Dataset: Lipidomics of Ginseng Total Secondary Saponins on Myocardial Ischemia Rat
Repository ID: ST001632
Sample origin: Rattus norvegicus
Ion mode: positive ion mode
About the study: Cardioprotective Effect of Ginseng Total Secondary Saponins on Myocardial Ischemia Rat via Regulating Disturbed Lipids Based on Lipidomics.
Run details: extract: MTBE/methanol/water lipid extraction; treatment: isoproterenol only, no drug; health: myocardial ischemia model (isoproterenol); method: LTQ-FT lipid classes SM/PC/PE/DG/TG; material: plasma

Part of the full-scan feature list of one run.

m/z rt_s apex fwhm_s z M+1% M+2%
907.852 1062 8.1e4 11 1 31 -
911.804 1062 1.4e4 12 - - -
803.543 1062 7.9e3 22 - - -
984.896 1063 7.8e4 14 - - -
589.413 1064 7.9e3 7 - - -
958.880 1064 1.4e5 12 1 64 -
906.849 1064 1.4e5 11 - - -
932.864 1064 1.3e5 13 1 64 25
681.517 1064 1.4e4 10 - - -
937.819 1064 1.2e4 11 - - -
963.836 1064 1.1e4 11 - - -
985.899 1065 5.4e4 13 1 40 -
1010.913 1066 2.3e4 7 1 80 -
880.833 1067 9.5e4 10 1 58 23
696.537 1067 1.2e4 7 - - -
425.215 1067 1.2e4 32 - - -
958.835 1067 8.0e3 9 - - -
970.880 1070 1.2e4 14 1 78 -
425.215 1079 1.2e4 13 - - -
811.604 1079 9.6e3 25 - - -
876.804 1079 9.0e3 22 - - -
787.604 1079 8.6e3 23 - - -
864.838 1079 1.6e4 10 1 57 -
891.857 1079 1.6e4 10 - - -
890.854 1083 2.3e4 13 - - -
895.852 1085 1.7e4 11 - - -
920.864 1086 4.2e4 10 1 66 -
972.896 1088 3.7e4 14 1 75 24
998.912 1088 1.1e4 11 - - -
946.880 1089 6.9e4 13 1 54 17
1010.912 1089 2.7e4 9 1 60 -
894.849 1089 2.3e4 11 - - -
984.895 1090 1.8e4 13 - - -
803.544 1096 8.9e3 14 - - -
806.569 1097 9.8e3 3 - - -
425.215 1101 1.4e4 23 - - -
934.880 1108 7.0e4 13 1 72 -
1012.928 1108 3.9e4 13 - - -
962.903 1108 2.7e4 13 - - -
425.215 1108 7.9e3 6 - - -
986.912 1109 1.2e5 12 1 61 25
703.501 1109 9.0e3 7 - - -
936.887 1111 1.4e4 13 - - -
908.865 1111 3.3e4 11 1 76 -
960.896 1112 1.2e5 12 1 66 -
1013.931 1112 2.3e4 17 - - -
566.428 1113 1.3e4 110 - - -
803.544 1115 8.8e3 11 - - -
794.603 1116 7.8e3 9 - - -
872.770 1121 9.9e3 24 - - -
413.266 1126 9.0e3 12 - - -
918.885 1129 1.3e4 8 1 66 -
893.873 1129 8.0e3 9 - - -
1000.928 1131 1.6e4 10 1 87 35
866.854 1131 8.1e3 11 - - -
974.911 1132 4.0e4 13 - - -
948.896 1132 3.2e4 15 - - -
922.880 1133 3.0e4 14 - - -
892.869 1133 1.1e4 12 - - -
949.899 1136 2.5e4 15 1 36 -
923.884 1136 1.6e4 12 - - -
975.915 1137 3.3e4 11 1 26 -
803.543 1137 9.3e3 14 - - -
811.604 1137 8.5e3 17 - - -
681.518 1143 8.8e3 19 - - -
806.569 1149 8.3e3 10 - - -
425.215 1151 1.5e4 48 - - -
1015.947 1153 2.4e4 16 - - -
1040.959 1155 1.0e4 13 - - -
1014.943 1158 3.3e4 15 - - -
988.927 1159 7.2e4 15 1 61 22
962.912 1159 6.8e4 15 1 63 21
1016.949 1159 9.6e3 14 - - -
936.896 1161 3.3e4 12 1 55 -
787.603 1161 8.0e3 9 - - -
803.543 1164 9.9e3 6 - - -
413.266 1166 8.4e3 23 - - -
425.215 1169 1.6e4 29 - - -
811.605 1171 8.5e3 9 - - -
1002.944 1183 1.4e4 14 1 59 -
872.771 1184 9.7e3 11 - - -
976.926 1185 2.0e4 13 1 61 -
950.912 1185 1.9e4 10 1 79 -
874.787 1185 8.4e3 27 - - -
1042.975 1207 1.6e4 10 1 80 -
991.946 1209 2.2e4 15 - - -
1016.958 1209 2.1e4 13 1 64 -
990.943 1212 2.8e4 14 - - -
992.949 1213 8.1e3 12 - - -
964.927 1214 1.8e4 16 1 70 -
806.570 1219 9.0e3 5 - - -
1004.959 1233 1.2e4 8 - - -
794.601 1243 7.9e3 9 - - -
413.266 1244 1.1e4 78 - - -
681.518 1247 8.3e3 48 - - -
1071.006 1261 8.2e3 16 - - -
1044.992 1262 1.0e4 10 - - -
1018.975 1266 8.4e3 14 - - -
425.215 1284 2.0e4 102 - - -
425.215 1297 1.6e4 10 - - -
806.569 1301 8.6e3 11 - - -
425.215 1314 1.9e4 53 1 22 -
413.266 1343 9.4e3 14 - - -
413.266 1356 9.2e3 22 - - -
425.215 1361 1.9e4 10 - - -
413.266 1377 8.4e3 16 - - -
425.215 1381 1.9e4 20 - - -
425.215 1385 1.7e4 41 - - -
425.215 1431 1.6e4 11 - - -
